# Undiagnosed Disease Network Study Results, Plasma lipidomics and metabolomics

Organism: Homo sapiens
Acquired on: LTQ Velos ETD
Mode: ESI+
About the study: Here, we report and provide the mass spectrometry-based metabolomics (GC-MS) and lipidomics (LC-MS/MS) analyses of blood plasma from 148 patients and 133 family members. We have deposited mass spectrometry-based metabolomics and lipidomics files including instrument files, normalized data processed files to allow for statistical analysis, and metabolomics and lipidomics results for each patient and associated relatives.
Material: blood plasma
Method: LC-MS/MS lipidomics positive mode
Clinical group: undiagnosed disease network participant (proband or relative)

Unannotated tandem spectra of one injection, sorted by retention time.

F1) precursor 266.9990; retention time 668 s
266.9996 999
252.9536 5
250.9682 32
237.9217 30
227.9260 53
224.9795 9
183.0916 6
145.1044 13
129.0734 12

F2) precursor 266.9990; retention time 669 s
249.2294 999
248.2248 447
239.2271 440
231.1464 541
225.1726 393
208.8321 583
187.1648 360
177.1077 350
149.1177 366
145.1842 673
130.0679 552
128.9789 477
121.1103 368
98.0950 564

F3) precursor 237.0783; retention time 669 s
223.0061 85
219.9765 106
219.1441 999
179.0379 230
171.0240 146
160.1875 66
138.1026 52
137.0492 88
133.0842 171
111.0929 289
109.1136 113
105.0975 200
104.0056 356
97.1084 53

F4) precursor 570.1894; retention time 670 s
551.8061 26
520.9885 999
519.2042 26
505.0471 33
478.3729 31
477.4122 46
373.1334 273
372.0912 70
371.0322 133

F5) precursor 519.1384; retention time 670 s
415.0378 224
359.0300 99
344.9751 227
341.0176 124
326.9659 203
299.0620 651
281.0513 999
225.0418 54
223.0658 66
221.0845 188
167.0549 87
149.0447 549
147.0657 141
91.0560 45

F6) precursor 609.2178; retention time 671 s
592.4966 999
591.3729 644
573.2667 471
553.5003 468
551.0623 869
549.2927 759
524.2603 645
514.9016 992
493.2596 535
479.5304 483
377.0949 454
368.6717 460
292.8402 416
229.2683 529

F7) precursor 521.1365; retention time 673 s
505.0076 999
503.9949 44
503.2845 42
416.9751 39
300.9556 62
300.0904 26
298.9934 45
283.0266 243
281.9846 125
281.0295 184

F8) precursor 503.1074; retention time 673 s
415.0375 532
359.0293 165
344.9769 370
341.0181 228
326.9662 256
299.0621 640
281.0515 924
239.0956 84
221.0846 258
167.0556 116
149.0450 999
147.0658 256

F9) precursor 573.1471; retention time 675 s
573.1479 999
555.3502 7
554.3602 6
410.2868 5
399.0482 5
386.8495 6
270.1429 6
175.0368 6
155.0709 5
98.9054 6

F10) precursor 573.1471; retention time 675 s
563.7919 743
556.4102 253
555.5094 639
554.3675 448
537.2456 121
524.0411 999
515.5928 265
513.3411 160
499.2332 136
487.8328 117
485.1843 150
479.3773 122
443.3149 145
263.2457 118

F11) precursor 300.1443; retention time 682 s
283.7804 91
283.1072 999
282.1501 922
254.1100 299
239.9407 82
235.1017 93
216.0620 113
207.8419 173
199.8679 82
167.9899 275
167.1428 75
133.9323 121
128.0184 66
113.9461 99

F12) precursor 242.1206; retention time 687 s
225.1401 249
224.1113 749
214.1607 100
207.2310 97
206.0577 86
200.1288 226
199.1194 157
196.1332 289
185.0150 83
183.0658 70
181.9626 999
169.0376 67
154.1234 67
135.0074 119

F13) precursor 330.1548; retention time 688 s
320.3445 64
313.1104 267
312.0583 227
294.2019 56
272.1562 75
269.2646 115
268.3089 259
258.0243 55
256.2572 59
216.2127 62
206.9976 999
185.9424 355
165.0548 58
145.1289 104

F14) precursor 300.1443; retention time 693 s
283.9139 210
283.0806 999
282.1982 587
265.1732 179
258.0388 715
256.9069 250
253.9663 244
239.9455 886
226.0216 188
200.1626 282
180.9881 317
167.0218 182
156.0858 182
114.0548 218

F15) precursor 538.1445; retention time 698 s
493.9499 458
417.0332 916
416.3317 598
299.0601 801
283.0501 993
281.0519 999
149.0439 627
140.9570 468
115.9437 503
97.0985 463
94.1023 428
92.9649 396

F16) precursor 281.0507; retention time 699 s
264.2182 108
263.1965 999
253.2253 79
245.2382 308
235.2018 209
221.0532 171
207.0843 500
193.2251 75
179.1097 97
153.1913 75
150.9959 116
150.1727 119
148.9957 97
123.0325 130

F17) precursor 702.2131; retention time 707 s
670.4177 49
429.0896 140
371.1003 76
359.0288 280
355.0703 999
341.0177 364
299.0624 167
297.0826 64
285.0095 219
281.0510 227
266.9995 150
225.0423 68
223.0636 298
149.0452 100

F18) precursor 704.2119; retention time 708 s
669.1385 697
668.5043 508
447.0104 999
446.0089 490
445.0063 556
431.0487 733
430.0534 255
429.0668 343
373.0078 510
371.9589 219
371.0036 430
357.0279 306
355.0011 311
223.0814 252

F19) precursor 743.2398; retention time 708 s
726.3657 262
725.5605 856
724.6779 999
685.4075 290
684.6962 454
683.5317 377
658.1508 756
645.4597 249
624.8804 340
618.8241 334
613.4637 272
559.2066 331
357.2010 235
184.0396 839

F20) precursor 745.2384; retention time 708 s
728.6224 216
727.2944 999
709.4548 339
701.5111 228
689.1119 213
686.3988 160
685.2568 221
684.4152 275
660.9447 349
615.2929 191
602.3828 198
556.6822 161
521.1014 174
183.9488 403

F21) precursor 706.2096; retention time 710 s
687.6560 207
671.2441 999
670.6256 534
449.1064 694
448.0508 336
447.2030 566
446.3727 195
433.0465 643
432.1755 353
431.0106 900
375.1152 173
374.1430 260
373.1353 331
357.1188 329

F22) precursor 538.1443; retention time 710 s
453.4406 67
410.2392 55
343.6640 58
299.0621 428
281.0516 494
225.0435 234
223.0639 999
207.0323 96
171.9858 62
165.9388 59
162.0099 62
143.9575 67
106.0489 80

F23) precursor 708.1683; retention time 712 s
690.5237 491
689.7372 545
682.1798 314
673.0192 869
645.3170 334
523.0526 322
450.8145 424
449.1214 760
448.0845 325
434.9628 568
432.9761 999
432.1390 338
431.1903 640
375.0499 442

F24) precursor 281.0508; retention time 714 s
263.1587 999
245.2797 120
222.0933 100
221.1399 65
207.1206 392
199.1075 66
193.1357 140
170.1874 71
167.1594 66
153.1871 88
150.1012 83
135.0825 74
123.1178 78
95.0997 163

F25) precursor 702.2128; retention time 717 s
687.2561 66
429.0896 117
408.2254 67
359.0295 161
355.0703 999
341.0173 301
332.9655 67
299.0639 131
285.0093 252
281.0503 330
267.8022 68
267.0016 129
223.0633 335
149.0453 113

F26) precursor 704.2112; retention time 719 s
669.1787 719
668.5183 207
652.9636 212
447.0103 999
446.1136 291
445.0075 446
431.1111 659
430.1533 292
429.1049 261
373.1484 400
372.1744 217
371.0423 365
357.1577 192
223.0981 195

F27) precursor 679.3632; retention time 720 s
662.5826 154
661.5927 999
647.6479 131
623.4070 153
619.6400 311
607.4531 112
562.9904 229
555.4988 246
543.2746 123
511.3240 185
510.3987 200
331.8947 101
310.2593 102
291.2838 215

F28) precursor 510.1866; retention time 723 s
510.1890 578
454.1266 415
453.1238 425
398.0649 88
397.0614 100
297.1256 80
280.1180 129
279.1147 230
241.0625 87
239.0764 756
238.0804 338
237.0798 999
224.0557 394
223.0524 881

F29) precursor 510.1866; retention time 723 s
461.0555 999
460.2747 74
454.0472 256
453.0312 365
396.9964 20
279.0533 38
239.0132 182
238.0233 71
237.0193 146
223.0069 69

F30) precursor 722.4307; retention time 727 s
705.5304 999
704.4102 117
699.9670 132
677.3620 94
662.4521 103
661.3608 232
660.2985 160
659.2719 203
654.3998 118
621.3959 146
619.2240 105
599.4576 95
557.3541 100
536.3535 135

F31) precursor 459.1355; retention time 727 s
371.0652 20
355.0706 102
299.0622 37
285.0102 39
281.0515 53
239.0953 34
237.0797 999
221.0847 110
181.0713 36
163.0607 187
149.0451 46

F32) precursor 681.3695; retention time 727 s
672.7324 144
663.3850 142
651.1321 74
639.2003 52
625.2599 55
623.2570 47
622.2431 999
621.3627 433
607.2032 60
598.6025 54
596.5120 65
595.5612 63
403.1424 47
331.0032 49

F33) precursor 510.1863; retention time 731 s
510.1887 186
454.1259 114
453.1241 43
313.0946 34
311.0980 30
280.1195 31
279.1136 37
239.0760 808
238.0803 366
237.0795 999
224.0549 125
223.0518 145

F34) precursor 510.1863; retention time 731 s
461.2307 999
454.1503 165
453.1667 95
313.2760 31
239.1201 225
238.1719 53
237.0768 189
223.2113 30

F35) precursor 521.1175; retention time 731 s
446.4757 46
415.0337 148
403.3145 50
400.9817 97
349.2134 47
299.0620 535
281.0511 726
225.0426 367
223.0639 999
207.0323 106
168.9689 46
149.0446 167
147.0657 54
132.9955 45

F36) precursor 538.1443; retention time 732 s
530.9125 45
524.7791 58
520.8901 54
455.0171 65
449.8840 61
331.7550 57
300.2727 49
226.0900 44
184.0737 184
104.1069 999
92.9695 45

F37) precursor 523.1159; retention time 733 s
505.6845 80
504.9807 999
491.0514 86
301.1332 493
300.2149 84
299.1715 504
297.1295 355
283.0023 859
282.0282 524
281.0280 738
225.0937 302
224.1121 173
223.1050 446
209.0710 95

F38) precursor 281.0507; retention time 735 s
263.1998 999
262.2299 79
245.1732 443
235.0667 134
221.1626 159
207.0455 588
206.0463 197
205.1989 164
193.1887 118
155.0070 91
150.0544 75
149.1124 121
123.0751 140
104.9849 77

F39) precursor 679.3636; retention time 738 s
662.4823 712
661.2126 999
633.5245 140
632.6564 114
623.3479 299
621.2786 185
620.5136 200
619.6591 247
605.6132 151
559.2240 238
549.5183 204
433.2279 196
377.2003 132
353.2617 109

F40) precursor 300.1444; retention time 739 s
284.0474 79
283.2092 787
282.2379 999
277.8221 137
268.2051 84
265.1927 279
244.2177 645
242.2104 114
240.1224 165
237.1096 105
213.1277 183
200.1683 133
191.2453 98
136.9084 79

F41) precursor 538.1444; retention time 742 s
477.2734 847
416.0581 307
371.1628 285
283.0464 464
281.0541 509
268.9817 258
248.7974 262
202.9498 223
149.0442 389
135.0818 239
128.0313 233
124.8317 268
121.1088 285
104.1068 999

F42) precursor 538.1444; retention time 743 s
529.0344 211
521.1933 999
520.5441 923
519.6254 305
505.1408 195
480.2168 114
479.3084 116
478.2258 185
477.1722 653
453.0401 217
299.0494 79
283.1360 121
280.9483 134
278.1599 84

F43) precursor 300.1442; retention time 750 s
283.1260 999
282.2466 700
264.0725 110
258.9462 77
258.2509 171
256.0812 110
239.9458 83
215.0052 208
213.0667 167
209.0879 116
176.8401 165
169.0085 91
168.1877 205
158.9568 92

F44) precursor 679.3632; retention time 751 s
662.3822 967
661.5198 999
660.9175 256
644.8456 98
643.4407 83
642.8141 84
623.3444 221
621.4635 258
620.4448 146
619.3400 160
594.2637 154
549.2985 121
491.4145 98
183.9644 151

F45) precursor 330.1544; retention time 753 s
313.1395 154
312.1677 183
295.1167 59
271.8398 48
269.2188 179
268.2648 243
258.0155 66
256.1465 86
255.1940 54
253.0504 59
212.9982 53
207.0726 999
186.0815 248
145.0358 91

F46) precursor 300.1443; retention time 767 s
283.2771 999
282.2180 723
271.9699 179
265.0779 272
256.2770 128
254.2627 94
241.1239 222
240.1510 157
209.1648 131
168.0933 180
131.9327 192
122.0043 166
110.0578 135
99.1109 95

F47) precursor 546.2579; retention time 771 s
528.4849 23
392.3878 42
385.1170 167
374.3783 57
311.2945 37
281.0518 40
237.0791 66
201.1307 377
181.0716 74
163.0607 418
145.0688 26
133.0858 41
127.1120 45
109.1011 999

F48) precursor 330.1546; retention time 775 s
313.1932 273
312.2411 106
294.3669 56
272.1771 57
271.0638 64
270.1745 79
269.3125 109
268.2324 185
254.2422 53
206.9932 999
188.1586 68
186.0482 152
165.0196 94
145.1725 53

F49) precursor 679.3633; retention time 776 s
662.3641 907
661.4076 999
660.6273 203
643.2845 208
633.4205 106
623.3486 212
620.8811 244
619.2697 148
594.3611 269
566.9995 98
563.3008 89
549.1647 148
473.3469 159
184.0889 101

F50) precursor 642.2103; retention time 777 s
589.0149 38
429.0850 87
359.0296 82
355.0702 999
341.0173 167
311.0981 45
299.0621 151
285.0101 235
281.0518 241
266.9994 146
237.0795 540
223.0638 117
221.0845 61
149.0444 40

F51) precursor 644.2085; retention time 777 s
609.1878 203
594.9743 999
593.6033 84
579.0473 97
447.0165 245
445.9822 55
373.0972 357
372.0852 116
371.0510 206
357.0602 342
356.0456 129
355.0096 155
225.0630 55
222.9832 71

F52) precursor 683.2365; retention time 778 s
664.9617 702
646.8880 999
623.4078 478
584.4440 436
477.8078 641
471.3858 708
462.2039 568
461.0784 478
453.4148 566
383.2823 654
371.2034 678
357.0786 507
354.9146 427
339.2358 596

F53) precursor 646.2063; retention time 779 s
611.1151 181
596.9475 999
580.9826 87
449.1045 165
448.1542 117
447.2063 154
375.1123 187
374.1770 138
373.0142 286
359.1228 220
358.0833 165
357.0958 239
356.0233 92
225.0393 78

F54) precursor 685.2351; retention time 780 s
668.5145 999
667.5883 160
625.1956 207
621.0795 140
483.3897 122
463.0185 297
429.1805 194
427.4576 196
419.1912 300
371.0543 129
350.3687 247
293.9156 275
253.3129 127
249.1976 103

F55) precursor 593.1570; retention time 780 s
584.7702 77
576.9941 110
575.4958 57
533.4412 24
371.0352 111
354.9780 999
353.8141 21
280.9962 27

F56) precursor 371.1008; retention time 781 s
355.0703 837
339.0374 35
299.0622 62
285.0100 999
281.0517 89
268.9781 40
266.9991 546
149.0450 61

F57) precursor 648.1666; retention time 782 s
617.3451 96
612.9979 121
599.0133 999
597.9590 226
451.0517 143
377.0834 82
375.1315 258
373.2114 85
361.0755 171
359.0745 202
358.1393 119
357.0802 67
225.0533 70
223.8916 71

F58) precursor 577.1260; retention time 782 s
418.9960 151
415.0374 250
400.9849 501
355.0703 606
344.9768 141
299.0620 339
285.0094 286
281.0511 558
266.9991 122
239.0948 241
221.0844 999
167.0551 63
149.0449 633
147.0655 153

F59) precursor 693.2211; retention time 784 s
676.4196 175
675.4464 999
674.5608 623
635.2593 166
633.4619 253
632.5622 284
631.4492 112
609.0789 106
608.4039 136
607.4418 100
473.6871 112
380.0356 104
357.2891 133
296.3073 175

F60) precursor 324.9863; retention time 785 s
307.2528 999
289.2460 144
281.0613 105
279.2900 164
277.9191 178
265.1649 146
237.1735 205
226.0077 96
225.2262 168
209.1058 204
192.0719 100
180.8901 88
161.0643 124
124.0639 170
